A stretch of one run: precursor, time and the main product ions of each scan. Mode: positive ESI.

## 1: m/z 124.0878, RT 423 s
- (84.0433,11)
- (115.9606,12)
- (124.0883,100)

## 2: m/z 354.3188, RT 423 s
- (99.0611,17)
- (104.0587,17)
- (113.0828,16)
- (155.1096,19)
- (171.0442,12)
- (190.1726,17)
- (214.0505,17)
- (259.1286,20)
- (276.9597,12)
- (277.2043,12)
- (294.1685,21)
- (298.0803,12)
- (299.1947,15)
- (313.1720,13)
- (313.2888,12)
- (331.3052,100)
- (332.3041,29)
- (337.1799,18)
- (338.2315,14)
- (338.3353,12)
- (352.3301,10)
- (354.3200,67)

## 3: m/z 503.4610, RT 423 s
- (144.0401,6)
- (159.1008,6)
- (163.1457,8)
- (217.1368,5)
- (225.0140,7)
- (233.1732,5)
- (255.2290,5)
- (264.1281,7)
- (301.1965,5)
- (308.2516,5)
- (314.1742,7)
- (342.2673,6)
- (421.3220,7)
- (428.8817,5)
- (430.3715,20)
- (431.3719,8)
- (464.0824,6)
- (476.3176,7)
- (480.2776,7)
- (501.3955,6)
- (501.4920,5)
- (503.4564,100)

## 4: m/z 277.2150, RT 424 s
- (120.0455,75)
- (139.0548,37)
- (218.1698,94)
- (238.1405,82)
- (260.2717,100)

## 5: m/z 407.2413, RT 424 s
- (105.0060,20)
- (147.0862,27)
- (165.0618,25)
- (167.0544,34)
- (169.2006,57)
- (184.0750,46)
- (203.1196,27)
- (210.9287,20)
- (233.1488,24)
- (264.2636,19)
- (274.2444,28)
- (277.2161,19)
- (305.2345,23)
- (336.0547,25)
- (345.2422,26)
- (347.2605,48)
- (366.9861,32)
- (367.2187,61)
- (370.8058,19)
- (405.2687,30)
- (405.2938,26)
- (407.2378,100)

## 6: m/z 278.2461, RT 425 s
- (97.0031,16)
- (109.1022,21)
- (149.0213,12)
- (194.8890,12)
- (205.0893,14)
- (213.9079,18)
- (216.9031,16)
- (233.9381,17)
- (236.9297,15)
- (238.9795,13)
- (264.0698,4)
- (270.0055,14)
- (278.2428,100)

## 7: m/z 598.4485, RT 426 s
- (166.0944,7)
- (242.8895,5)
- (256.2262,7)
- (257.0909,8)
- (257.1328,7)
- (274.1260,12)
- (324.9883,7)
- (343.1906,100)
- (344.1944,16)
- (345.1838,19)
- (346.0505,6)
- (365.1885,11)
- (393.3090,8)
- (399.2038,10)
- (434.1841,8)
- (441.2605,7)
- (472.1233,8)
- (493.5658,8)
- (509.1094,6)
- (595.1095,9)
- (596.3368,7)
- (596.8347,6)

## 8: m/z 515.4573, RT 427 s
- (123.1157,22)
- (187.0201,6)
- (228.1069,6)
- (253.2403,6)
- (258.9295,6)
- (263.1978,6)
- (274.0625,13)
- (305.3190,7)
- (310.9575,6)
- (371.2185,7)
- (377.3314,7)
- (378.3432,9)
- (397.2026,7)
- (442.2375,19)
- (442.3702,25)
- (443.2389,6)
- (443.4182,6)
- (444.2583,6)
- (444.4695,9)
- (445.3878,26)
- (454.2455,9)
- (515.4557,100)

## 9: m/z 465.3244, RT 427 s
- (101.0036,22)
- (103.9869,54)
- (123.1162,61)
- (163.1447,36)
- (177.0411,48)
- (219.1941,36)
- (223.0571,33)
- (227.0272,47)
- (257.2130,35)
- (279.1949,29)
- (307.1983,100)
- (335.0040,46)
- (342.1822,41)
- (364.2285,41)
- (365.1994,41)
- (409.0048,37)
- (409.2798,31)
- (447.3157,54)
- (447.4247,30)
- (448.2733,47)
- (463.2881,33)
- (463.4661,61)

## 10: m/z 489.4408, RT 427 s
- (137.0956,8)
- (170.9879,10)
- (193.1953,8)
- (221.1047,7)
- (228.9996,6)
- (265.0829,10)
- (296.2714,9)
- (350.3081,28)
- (363.0234,6)
- (375.0626,6)
- (375.2269,8)
- (379.2946,8)
- (397.2177,6)
- (413.2668,7)
- (416.3563,39)
- (417.2423,9)
- (428.7521,6)
- (445.2814,9)
- (449.2272,8)
- (486.2866,11)
- (487.3079,27)
- (489.4388,100)

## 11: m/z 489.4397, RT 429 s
- (90.9753,12)
- (123.1185,22)
- (125.1026,15)
- (165.1634,9)
- (196.1435,9)
- (205.1933,7)
- (239.1659,8)
- (242.9558,6)
- (311.2847,9)
- (359.7412,10)
- (361.1480,7)
- (385.2481,6)
- (403.3896,8)
- (416.3614,16)
- (417.3513,7)
- (425.7389,10)
- (432.3105,8)
- (474.2153,8)
- (487.1383,9)
- (487.3009,44)
- (487.3593,11)
- (489.4414,100)

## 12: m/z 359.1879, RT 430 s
- (95.0169,9)
- (109.1021,22)
- (127.1095,9)
- (151.0084,13)
- (173.1194,15)
- (189.0721,12)
- (203.1429,9)
- (207.0979,14)
- (208.9903,12)
- (222.1279,9)
- (239.2327,13)
- (250.0914,14)
- (265.2560,9)
- (293.1869,17)
- (311.9950,10)
- (314.1892,12)
- (319.2329,9)
- (323.2663,6)
- (325.2391,9)
- (340.2297,12)
- (357.2763,18)
- (359.1871,100)

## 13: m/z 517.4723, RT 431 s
- (95.0821,6)
- (107.0751,7)
- (123.1165,8)
- (124.1179,7)
- (169.1264,8)
- (181.0545,8)
- (239.1213,5)
- (264.2383,5)
- (267.1261,5)
- (291.1097,7)
- (339.2067,5)
- (379.3358,4)
- (442.3696,16)
- (444.3827,20)
- (445.3786,6)
- (449.3239,5)
- (454.9558,4)
- (497.3631,5)
- (515.0558,7)
- (515.3530,8)
- (515.4582,38)
- (517.4761,100)

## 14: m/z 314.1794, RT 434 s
- (101.9999,6)
- (121.0989,8)
- (145.9908,54)
- (146.8536,2)
- (146.9912,5)
- (149.0551,7)
- (234.2254,7)
- (239.0939,8)
- (253.1808,6)
- (272.2315,4)
- (274.8783,9)
- (296.2165,2)
- (296.2693,8)
- (298.2777,5)
- (299.1467,11)
- (312.3624,10)
- (314.1764,100)

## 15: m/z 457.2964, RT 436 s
- (125.0040,6)
- (219.1026,8)
- (290.0596,5)
- (297.8405,5)
- (329.1758,100)
- (329.2255,7)
- (329.2964,7)
- (330.1795,19)
- (331.1804,6)
- (344.0972,4)
- (355.2837,4)
- (375.0360,5)
- (398.2694,4)
- (403.2286,6)
- (407.3459,7)
- (413.3046,6)
- (432.1083,6)
- (441.2691,5)
- (441.3174,7)
- (455.2865,11)
- (455.3478,6)
- (457.2937,67)

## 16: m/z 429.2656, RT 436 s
- (105.0034,14)
- (133.0882,13)
- (174.9548,12)
- (175.0747,9)
- (197.0015,11)
- (263.0512,8)
- (271.1692,11)
- (282.2725,9)
- (287.2607,11)
- (307.2472,7)
- (329.1785,16)
- (331.1676,11)
- (361.3042,14)
- (371.2235,6)
- (386.2373,20)
- (396.3028,7)
- (405.7934,8)
- (426.3568,10)
- (427.2449,22)
- (427.2870,13)
- (427.3509,11)
- (429.2680,100)

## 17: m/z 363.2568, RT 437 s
- (99.0774,3)
- (102.9836,22)
- (103.0233,7)
- (106.0021,4)
- (120.9940,100)
- (121.9961,4)
- (127.0918,5)
- (139.0039,7)
- (169.1923,5)
- (177.0588,5)
- (178.1334,4)
- (193.0473,4)
- (245.1116,5)
- (289.1818,9)
- (289.2324,4)
- (304.2581,5)
- (307.1631,5)
- (307.1925,76)
- (308.1964,9)
- (309.1910,7)
- (347.3214,5)
- (363.2567,5)

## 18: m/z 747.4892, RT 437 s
- (93.0723,4)
- (120.9906,3)
- (123.1183,3)
- (213.0154,3)
- (217.1501,5)
- (254.9600,3)
- (260.1594,3)
- (329.1744,21)
- (331.1750,3)
- (379.2050,3)
- (383.2307,11)
- (385.2391,100)
- (385.2966,5)
- (386.2409,29)
- (387.2357,6)
- (469.3319,3)
- (510.2643,3)
- (621.5098,4)
- (663.4956,4)
- (687.9579,4)
- (692.1224,4)
- (745.5275,3)

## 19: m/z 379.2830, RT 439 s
- (103.0192,6)
- (120.9750,7)
- (175.0433,11)
- (192.9961,2)
- (194.0582,11)
- (205.1922,9)
- (225.9035,6)
- (249.2174,9)
- (265.2449,8)
- (307.2011,8)
- (321.3199,10)
- (339.2295,12)
- (343.2831,9)
- (359.3049,8)
- (360.3572,8)
- (377.2104,1)
- (377.2583,7)
- (377.2932,7)
- (379.2858,100)

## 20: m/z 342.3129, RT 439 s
- (86.0605,5)
- (97.0993,5)
- (121.1028,5)
- (125.0945,6)
- (128.1111,5)
- (137.0589,4)
- (155.0650,10)
- (156.1032,4)
- (169.1572,5)
- (173.0501,4)
- (173.0876,7)
- (177.0931,5)
- (218.1932,5)
- (227.2313,5)
- (241.1933,4)
- (247.2397,11)
- (266.2545,11)
- (271.1329,5)
- (282.2790,100)
- (283.2538,4)
- (283.2816,23)
- (323.2877,5)

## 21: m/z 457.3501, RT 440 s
- (109.1029,25)
- (151.9473,11)
- (153.0843,24)
- (196.0237,40)
- (228.2301,26)
- (231.2429,6)
- (255.1341,25)
- (273.0765,18)
- (320.2537,19)
- (329.6602,21)
- (397.2303,36)
- (401.2316,15)
- (417.2686,22)
- (423.2724,11)
- (441.3086,17)
- (443.2047,5)
- (455.2927,16)
- (455.3401,27)
- (455.3662,16)
- (455.7707,17)
- (457.3532,100)

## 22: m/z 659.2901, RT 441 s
- (208.0984,6)
- (270.0830,6)
- (272.9188,5)
- (291.9776,7)
- (307.1415,5)
- (318.2395,5)
- (336.2600,6)
- (344.2839,4)
- (360.1879,8)
- (365.2618,5)
- (375.1642,7)
- (375.2467,6)
- (375.3292,5)
- (377.3133,5)
- (379.2816,13)
- (601.3648,6)
- (601.4997,5)
- (621.4371,6)
- (639.3237,9)
- (657.3819,6)
- (657.4163,4)
- (659.2881,100)

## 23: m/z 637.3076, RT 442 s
- (81.0271,14)
- (117.0889,23)
- (148.1165,10)
- (164.0167,11)
- (164.9070,10)
- (203.0932,9)
- (238.0311,10)
- (248.8476,11)
- (256.9859,12)
- (337.0287,43)
- (338.9972,13)
- (371.2373,11)
- (384.2615,12)
- (393.0863,37)
- (469.1149,20)
- (525.1884,20)
- (581.2471,70)
- (582.2382,22)
- (583.2531,20)
- (599.4744,11)
- (607.2635,11)
- (637.3093,100)

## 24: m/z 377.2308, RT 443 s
- (100.0751,12)
- (121.0996,12)
- (156.1374,100)
- (157.1422,7)
- (177.0697,14)
- (207.0583,8)
- (215.1245,9)
- (223.0934,10)
- (248.2583,12)
- (275.1984,7)
- (311.2709,9)
- (319.2464,8)
- (319.3406,8)
- (323.2723,8)
- (331.2872,3)
- (337.1336,11)
- (337.1633,5)
- (338.1695,5)
- (361.3054,9)
- (362.0207,14)
- (375.1663,8)
- (377.2308,35)

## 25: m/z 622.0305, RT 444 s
- (101.0729,7)
- (175.1291,7)
- (177.0891,8)
- (184.0572,7)
- (186.9626,7)
- (226.9269,11)
- (243.9234,9)
- (323.2167,11)
- (327.2392,7)
- (357.1765,7)
- (391.9753,7)
- (393.9688,6)
- (414.9968,8)
- (415.9696,6)
- (439.0790,6)
- (443.2403,7)
- (463.3174,8)
- (475.9928,6)
- (540.0204,14)
- (575.1807,7)
- (620.4667,7)
- (622.0278,100)

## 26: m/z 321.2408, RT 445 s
- (82.9913,100)
- (150.9473,78)
- (164.0529,82)
- (200.0690,13)
- (222.2259,75)
- (224.0493,43)
- (227.0576,40)
- (227.1682,19)
- (235.1894,40)
- (246.2795,18)
- (285.2817,54)
- (304.0900,52)
- (319.2269,25)

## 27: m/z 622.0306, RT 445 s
- (177.0911,8)
- (190.9786,9)
- (223.0576,5)
- (229.9159,5)
- (230.9233,5)
- (268.9884,5)
- (274.9309,8)
- (287.9525,5)
- (289.9395,5)
- (329.9506,13)
- (363.2371,5)
- (365.2050,5)
- (367.1779,5)
- (377.2412,5)
- (393.2250,7)
- (452.6529,8)
- (455.9907,12)
- (483.3539,6)
- (540.0037,9)
- (540.9830,6)
- (584.6092,7)
- (622.0261,100)

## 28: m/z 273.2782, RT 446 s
- (87.0790,18)
- (95.0815,5)
- (113.1370,24)
- (127.1457,21)
- (148.9435,5)
- (163.1427,33)
- (169.1944,100)
- (169.9015,12)
- (170.1948,19)
- (177.1672,17)
- (215.1793,26)
- (218.1942,8)
- (240.8958,12)
- (266.0043,7)
- (269.8690,17)

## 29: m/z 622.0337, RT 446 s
- (101.0536,11)
- (117.0906,13)
- (144.0581,10)
- (175.1387,7)
- (195.0943,9)
- (213.0508,8)
- (225.9279,10)
- (226.9767,8)
- (243.1666,8)
- (243.9411,6)
- (254.9333,11)
- (268.9225,6)
- (269.1493,7)
- (269.9471,8)
- (307.1148,7)
- (349.2767,10)
- (351.2942,7)
- (367.2013,6)
- (371.2276,8)
- (393.9704,13)
- (475.9944,6)
- (622.0291,100)

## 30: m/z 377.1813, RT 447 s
- (86.9939,8)
- (87.0064,8)
- (102.9862,39)
- (118.9642,7)
- (167.1805,5)
- (180.1817,6)
- (183.1426,8)
- (187.0768,5)
- (190.9460,5)
- (190.9821,100)
- (191.0193,9)
- (191.9854,10)
- (192.9873,5)
- (208.1044,7)
- (208.9901,8)
- (235.2092,5)
- (256.1971,7)
- (271.1727,8)
- (359.2934,4)
- (375.1180,4)
- (375.2829,8)
- (375.3191,4)

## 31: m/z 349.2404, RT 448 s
- (97.1021,16)
- (102.9848,18)
- (111.1263,4)
- (120.9952,100)
- (139.0036,36)
- (173.9224,15)
- (180.9720,7)
- (201.1610,13)
- (203.1745,13)
- (214.0830,10)
- (291.2225,5)
- (303.2393,12)
- (306.2747,14)
- (307.1911,42)
- (307.2605,14)
- (308.1912,12)
- (309.1666,10)
- (313.2863,13)
- (333.2690,13)
- (347.2967,23)
- (347.3661,10)

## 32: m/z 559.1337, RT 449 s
- (99.0421,3)
- (144.1073,2)
- (207.0401,4)
- (223.0650,2)
- (224.0609,2)
- (225.0609,6)
- (235.1799,3)
- (256.0406,2)
- (269.9969,2)
- (283.0495,4)
- (292.2306,2)
- (297.0826,2)
- (308.0561,2)
- (341.0435,2)
- (355.0663,2)
- (372.1019,6)
- (373.1007,6)
- (374.0964,2)
- (481.2868,2)
- (498.3142,3)
- (557.3060,2)
- (559.1306,100)

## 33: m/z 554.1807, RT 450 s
- (113.0833,22)
- (121.0077,20)
- (163.1476,17)
- (207.0325,24)
- (223.0653,94)
- (225.0397,28)
- (227.0492,22)
- (239.1367,16)
- (248.9905,19)
- (250.9600,25)
- (267.0035,29)
- (267.0310,18)
- (270.9766,16)
- (281.0503,23)
- (282.0461,17)
- (285.0092,86)
- (299.0630,59)
- (355.0685,57)
- (356.0638,56)
- (371.1005,100)
- (372.1020,76)
- (373.1003,57)

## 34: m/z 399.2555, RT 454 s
- (118.9701,5)
- (135.1145,6)
- (157.0280,7)
- (159.9828,5)
- (172.9828,5)
- (173.0113,7)
- (197.0573,5)
- (211.0741,5)
- (260.0669,5)
- (287.0654,5)
- (299.1200,5)
- (315.1712,8)
- (317.1634,6)
- (333.1723,17)
- (351.1808,6)
- (352.1785,10)
- (357.2827,10)
- (380.3540,6)
- (396.3609,5)
- (397.2720,38)
- (397.3711,5)
- (399.2520,100)

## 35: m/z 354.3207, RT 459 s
- (97.0971,11)
- (113.0804,12)
- (117.0627,10)
- (120.0487,9)
- (123.1254,14)
- (125.1287,9)
- (127.0959,8)
- (129.0723,11)
- (137.1289,16)
- (147.0851,10)
- (151.1473,12)
- (167.1492,10)
- (174.1338,12)
- (211.1842,11)
- (265.2498,9)
- (295.2339,9)
- (313.2892,21)
- (331.3024,100)
- (332.3152,21)
- (337.3055,11)
- (339.2840,12)
- (354.3212,65)

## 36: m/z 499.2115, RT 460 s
- (173.0055,2)
- (187.0216,10)
- (226.0337,3)
- (227.0403,8)
- (228.0479,2)
- (258.0073,3)
- (259.1326,3)
- (288.0143,18)
- (289.0100,3)
- (290.0110,2)
- (304.0113,100)
- (305.0119,13)
- (306.0107,11)
- (313.0125,8)
- (331.0227,13)
- (332.0225,3)
- (333.0226,2)
- (472.1960,14)
- (473.1972,4)
- (497.2774,4)
- (497.3732,3)

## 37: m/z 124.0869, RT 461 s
- (115.9664,6)
- (124.0865,100)

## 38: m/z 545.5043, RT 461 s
- (104.9988,5)
- (123.1146,18)
- (135.0859,4)
- (154.9809,3)
- (157.0669,3)
- (162.0987,4)
- (166.1239,3)
- (291.0615,4)
- (329.3265,4)
- (330.0811,4)
- (337.2714,4)
- (339.2890,4)
- (379.2780,4)
- (398.3286,4)
- (406.3667,6)
- (407.3662,4)
- (470.3951,14)
- (471.4025,5)
- (472.4106,19)
- (473.4089,10)
- (543.4874,21)
- (545.5057,100)

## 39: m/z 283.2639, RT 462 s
- (83.0837,25)
- (97.0638,57)
- (99.0824,28)
- (99.1150,21)
- (113.1304,37)
- (115.0730,44)
- (116.1050,20)
- (121.1036,20)
- (140.1517,20)
- (145.0948,22)
- (149.1340,30)
- (153.1340,21)
- (157.1677,35)
- (171.1407,37)
- (177.1582,23)
- (202.8667,27)
- (214.1860,20)
- (247.2459,56)
- (248.2421,25)
- (265.2524,100)
- (266.2769,21)
- (283.2657,69)

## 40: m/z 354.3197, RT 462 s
- (81.0679,16)
- (90.9741,11)
- (97.1051,15)
- (101.0373,15)
- (121.0723,18)
- (125.0765,18)
- (129.0909,11)
- (131.0833,16)
- (151.1474,14)
- (173.1342,12)
- (177.1508,16)
- (237.1430,10)
- (255.9614,22)
- (296.1160,12)
- (312.2910,13)
- (313.1654,13)
- (315.8412,12)
- (317.3288,10)
- (331.2979,74)
- (332.3071,24)
- (336.3148,16)
- (354.3150,100)

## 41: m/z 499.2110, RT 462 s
- (135.1148,22)
- (141.0890,22)
- (151.1431,17)
- (177.0665,27)
- (187.1235,17)
- (218.0879,18)
- (227.1243,32)
- (243.1214,19)
- (263.1568,17)
- (274.9702,22)
- (304.0162,100)
- (305.0129,83)
- (312.1661,20)
- (331.0245,58)
- (382.2806,23)
- (403.1969,18)
- (460.2563,22)
- (473.1868,22)
- (474.2090,20)
- (481.3434,47)
- (497.2730,61)
- (499.2099,24)

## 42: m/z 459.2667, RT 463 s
- (96.0907,6)
- (101.0107,6)
- (175.0128,6)
- (187.0230,6)
- (237.1643,7)
- (251.0522,6)
- (257.2147,6)
- (273.0680,6)
- (291.0791,52)
- (292.0750,20)
- (305.2024,6)
- (347.1379,45)
- (347.1888,7)
- (361.1667,5)
- (403.2008,100)
- (403.9770,6)
- (404.2065,12)
- (405.2147,5)
- (420.3421,6)
- (457.2970,14)
- (457.3508,12)
- (459.2671,86)

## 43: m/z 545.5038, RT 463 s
- (123.1150,11)
- (129.0307,2)
- (163.1444,3)
- (167.1794,2)
- (168.0999,2)
- (184.8936,2)
- (225.1508,2)
- (233.2336,2)
- (250.1830,3)
- (297.2028,2)
- (301.1720,2)
- (373.3448,3)
- (406.3629,4)
- (408.3764,3)
- (470.3947,7)
- (472.4175,9)
- (473.4195,5)
- (529.3967,2)
- (529.4536,2)
- (543.3238,3)
- (543.4892,10)
- (545.5035,100)

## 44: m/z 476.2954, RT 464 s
- (123.0072,13)
- (127.1466,12)
- (153.1125,16)
- (190.9029,13)
- (194.1559,15)
- (251.0435,42)
- (252.0444,15)
- (291.0502,17)
- (291.0746,26)
- (292.0881,16)
- (307.1021,24)
- (363.1737,20)
- (385.3436,19)
- (403.2009,23)
- (404.2083,13)
- (414.3113,12)
- (418.3126,22)
- (419.2263,23)
- (421.3289,13)
- (459.2682,100)
- (460.2737,36)
- (461.2811,15)

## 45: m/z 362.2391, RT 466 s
- (95.0876,5)
- (95.1120,4)
- (125.1321,5)
- (137.1349,3)
- (180.1828,3)
- (185.0569,53)
- (186.0570,10)
- (203.0640,5)
- (226.0883,3)
- (243.0967,13)
- (244.1021,7)
- (267.2725,3)
- (268.2693,11)
- (273.1443,100)
- (274.1527,15)
- (307.1976,4)
- (331.1816,5)
- (341.2879,4)
- (342.3086,26)
- (343.3015,7)
- (344.3085,3)
- (346.3185,3)

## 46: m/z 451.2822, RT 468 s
- (102.9831,4)
- (109.1019,6)
- (120.9982,3)
- (127.1098,3)
- (169.0469,3)
- (169.1882,2)
- (190.0409,3)
- (239.1242,3)
- (275.1498,3)
- (313.1271,3)
- (328.1955,3)
- (366.2245,2)
- (367.3184,3)
- (370.2162,3)
- (398.3857,2)
- (409.3181,3)
- (431.3608,3)
- (432.0843,3)
- (433.2833,3)
- (435.3749,3)
- (449.3183,8)
- (451.2815,100)

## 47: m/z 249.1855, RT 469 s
- (91.0540,8)
- (94.0784,8)
- (95.0881,5)
- (118.0768,58)
- (133.0996,13)
- (150.0676,21)
- (160.1237,65)
- (161.0940,60)
- (162.0982,8)
- (175.1076,4)
- (176.1165,19)
- (177.1195,16)
- (204.1114,5)
- (239.2353,7)
- (249.1879,100)

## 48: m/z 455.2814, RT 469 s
- (109.1020,8)
- (117.0788,5)
- (123.0845,6)
- (123.1166,4)
- (151.0946,4)
- (167.0977,5)
- (215.0690,14)
- (285.2385,4)
- (289.1013,49)
- (323.7366,4)
- (329.1736,27)
- (345.1532,28)
- (359.3284,4)
- (401.1610,4)
- (401.2254,100)
- (401.4249,4)
- (402.2228,14)
- (410.2547,5)
- (437.3213,4)
- (453.3094,7)
- (453.3459,7)
- (455.2805,92)

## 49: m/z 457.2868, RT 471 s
- (121.0071,6)
- (137.1346,8)
- (154.9869,8)
- (183.1767,7)
- (197.1475,8)
- (213.2049,8)
- (245.0511,6)
- (267.2549,5)
- (287.0938,7)
- (289.1040,22)
- (345.1570,18)
- (353.3406,5)
- (369.2022,7)
- (385.2402,6)
- (401.2198,72)
- (401.2756,6)
- (401.3899,7)
- (402.2292,24)
- (415.2021,5)
- (455.2804,62)
- (455.3442,16)
- (457.2880,100)

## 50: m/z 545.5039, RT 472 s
- (97.0990,3)
- (105.0005,6)
- (109.1032,5)
- (123.1162,17)
- (165.1606,4)
- (168.1013,2)
- (183.1732,6)
- (196.1342,3)
- (255.2009,4)
- (271.1748,4)
- (287.1656,3)
- (305.2442,6)
- (345.2100,4)
- (406.3612,3)
- (470.4097,2)
- (472.4130,16)
- (473.4189,9)
- (474.4197,5)
- (529.3900,30)
- (530.3903,7)
- (543.4826,3)
- (545.5033,100)

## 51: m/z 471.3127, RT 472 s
- (97.0657,2)
- (178.9925,2)
- (183.0516,2)
- (205.0637,2)
- (216.9988,2)
- (255.1991,2)
- (263.0416,2)
- (269.1393,2)
- (286.0603,2)
- (303.1892,2)
- (305.0988,3)
- (311.1869,2)
- (330.1770,2)
- (361.1562,3)
- (378.7719,2)
- (385.1972,2)
- (417.2197,4)
- (429.3096,3)
- (453.3676,2)
- (469.2942,7)
- (469.3664,4)
- (471.3107,100)

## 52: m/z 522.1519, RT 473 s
- (187.0277,9)
- (213.0830,6)
- (240.9640,10)
- (261.1501,6)
- (265.9804,10)
- (267.9924,15)
- (333.9539,100)
- (335.9512,54)
- (336.9564,14)
- (337.9525,7)
- (351.9628,66)
- (352.0092,7)
- (352.9678,13)
- (353.9295,7)
- (353.9656,83)
- (354.9610,18)
- (355.9560,10)
- (519.3537,12)
- (519.4849,8)
- (520.1434,11)
- (520.3206,9)
- (520.4905,7)

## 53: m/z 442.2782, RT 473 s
- (97.1031,18)
- (107.0406,19)
- (137.0917,20)
- (151.0198,14)
- (184.0469,22)
- (197.1170,14)
- (204.0373,21)
- (213.1104,17)
- (269.1137,15)
- (281.2560,19)
- (323.3347,13)
- (367.2910,17)
- (370.3529,10)
- (391.3323,17)
- (394.7979,19)
- (401.3011,22)
- (407.3000,18)
- (421.2629,11)
- (423.3277,11)
- (424.3992,19)
- (440.3803,14)
- (442.2785,100)

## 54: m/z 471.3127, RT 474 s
- (99.1148,16)
- (105.0009,19)
- (109.0972,15)
- (115.9611,15)
- (117.0874,12)
- (139.0709,12)
- (165.1659,17)
- (171.0312,13)
- (173.1360,19)
- (221.2285,13)
- (251.0386,13)
- (254.0784,12)
- (263.0457,23)
- (275.8485,12)
- (305.0966,44)
- (313.2700,13)
- (345.2533,26)
- (361.1532,25)
- (382.2437,12)
- (433.4075,11)
- (469.3020,12)
- (471.3083,100)

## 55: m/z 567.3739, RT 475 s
- (139.1199,3)
- (153.0864,3)
- (191.1030,3)
- (211.0247,3)
- (235.8380,4)
- (257.2003,3)
- (275.1082,5)
- (277.1765,45)
- (278.1837,5)
- (279.1937,20)
- (288.0095,3)
- (327.1574,46)
- (328.1605,9)
- (329.1747,6)
- (351.3011,4)
- (385.1805,3)
- (398.1045,3)
- (511.3515,3)
- (548.4827,3)
- (550.3702,3)
- (565.4712,5)
- (567.3669,100)

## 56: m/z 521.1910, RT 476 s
- (124.0815,4)
- (165.1609,3)
- (221.1497,3)
- (278.0938,3)
- (279.1020,8)
- (333.9590,3)
- (334.9884,6)
- (335.9567,5)
- (335.9945,4)
- (372.2223,4)
- (391.2033,3)
- (451.1926,5)
- (463.2379,3)
- (472.3790,3)
- (513.3691,3)
- (518.3486,3)
- (518.4683,3)
- (519.3111,9)
- (519.3668,5)
- (519.5041,8)
- (519.6252,3)
- (521.1926,100)

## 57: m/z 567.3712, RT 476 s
- (120.9498,7)
- (120.9987,9)
- (127.1092,8)
- (159.0089,7)
- (197.0737,7)
- (248.2002,7)
- (273.1075,7)
- (277.1769,99)
- (278.1864,10)
- (279.2041,10)
- (327.1655,48)
- (328.1617,16)
- (329.1699,7)
- (330.1818,7)
- (361.1974,8)
- (387.3188,8)
- (399.2471,6)
- (415.2754,8)
- (420.2299,7)
- (486.2391,7)
- (523.9431,7)
- (567.3701,100)

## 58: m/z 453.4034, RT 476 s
- (99.0898,6)
- (116.0717,7)
- (123.1112,8)
- (138.1275,15)
- (139.1247,8)
- (151.0740,8)
- (313.1577,7)
- (335.2898,6)
- (336.3294,15)
- (337.3080,6)
- (354.1648,6)
- (376.2800,6)
- (378.3789,6)
- (393.3842,38)
- (394.3844,20)
- (395.3842,8)
- (409.3123,8)
- (411.2943,6)
- (435.2647,7)
- (451.3125,7)
- (451.4593,7)
- (453.4055,100)

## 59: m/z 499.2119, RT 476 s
- (181.1632,5)
- (183.0436,6)
- (187.0272,11)
- (201.1508,6)
- (218.1411,6)
- (225.0385,7)
- (240.2455,6)
- (260.0140,10)
- (288.0253,11)
- (295.3074,6)
- (303.8644,6)
- (304.0119,100)
- (305.0111,26)
- (306.0084,12)
- (313.0171,9)
- (331.0251,15)
- (333.0151,9)
- (368.2491,5)
- (454.1814,6)
- (472.1974,18)
- (479.3403,6)
- (497.3247,9)

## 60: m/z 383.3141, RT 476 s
- (107.0841,12)
- (109.0528,11)
- (125.1303,12)
- (127.1099,13)
- (143.0191,20)
- (173.1313,5)
- (183.1777,8)
- (231.2055,5)
- (247.2388,11)
- (281.2234,14)
- (289.0836,12)
- (317.3209,11)
- (323.2954,11)
- (324.2895,15)
- (325.2401,15)
- (338.3418,24)
- (340.8008,12)
- (362.0266,25)
- (368.2745,11)
- (381.2917,8)
- (381.3477,21)
- (383.3114,100)

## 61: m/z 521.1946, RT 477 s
- (107.0064,21)
- (176.0527,41)
- (196.1540,26)
- (231.1307,31)
- (265.0153,20)
- (269.9935,30)
- (279.0981,26)
- (309.0478,20)
- (346.1413,31)
- (371.2812,26)
- (374.3356,31)
- (445.2889,22)
- (446.7233,21)
- (459.3697,28)
- (477.2779,19)
- (478.3366,28)
- (502.4130,28)
- (507.4193,19)
- (518.4818,29)
- (519.3211,100)
- (519.4277,29)
- (519.4833,67)

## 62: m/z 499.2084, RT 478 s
- (177.0869,27)
- (226.1507,21)
- (260.0219,26)
- (288.0167,32)
- (288.0479,22)
- (304.0110,100)
- (306.0033,22)
- (329.1739,22)
- (363.2455,20)
- (373.0556,29)
- (374.3150,22)
- (413.1110,21)
- (440.3353,23)
- (453.3914,22)
- (476.4190,21)
- (480.3697,22)
- (483.3644,27)
- (483.4046,24)
- (484.3984,23)
- (496.4090,29)
- (497.2513,24)
- (497.3363,29)

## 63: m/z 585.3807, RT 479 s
- (97.0768,3)
- (178.9312,2)
- (237.0407,3)
- (240.0285,2)
- (266.1794,2)
- (312.1815,1)
- (315.1760,3)
- (367.1899,3)
- (381.9500,3)
- (401.1982,2)
- (402.2891,2)
- (493.3859,2)
- (514.4636,2)
- (529.9127,2)
- (534.5035,2)
- (536.1540,2)
- (541.5277,2)
- (573.3610,2)
- (583.3224,4)
- (583.4000,4)
- (583.4362,2)
- (585.3807,100)

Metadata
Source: Homo sapiens
Instrument: maXis
Study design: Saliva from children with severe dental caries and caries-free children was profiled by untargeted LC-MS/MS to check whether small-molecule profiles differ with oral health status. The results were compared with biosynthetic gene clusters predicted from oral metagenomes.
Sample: dentition stage: Mixed; material: saliva; clinical group: healthy, caries free; method: C18 reverse phase, ESI positive, maXis; extract: methanol-water (4:1)
Study: Children Saliva
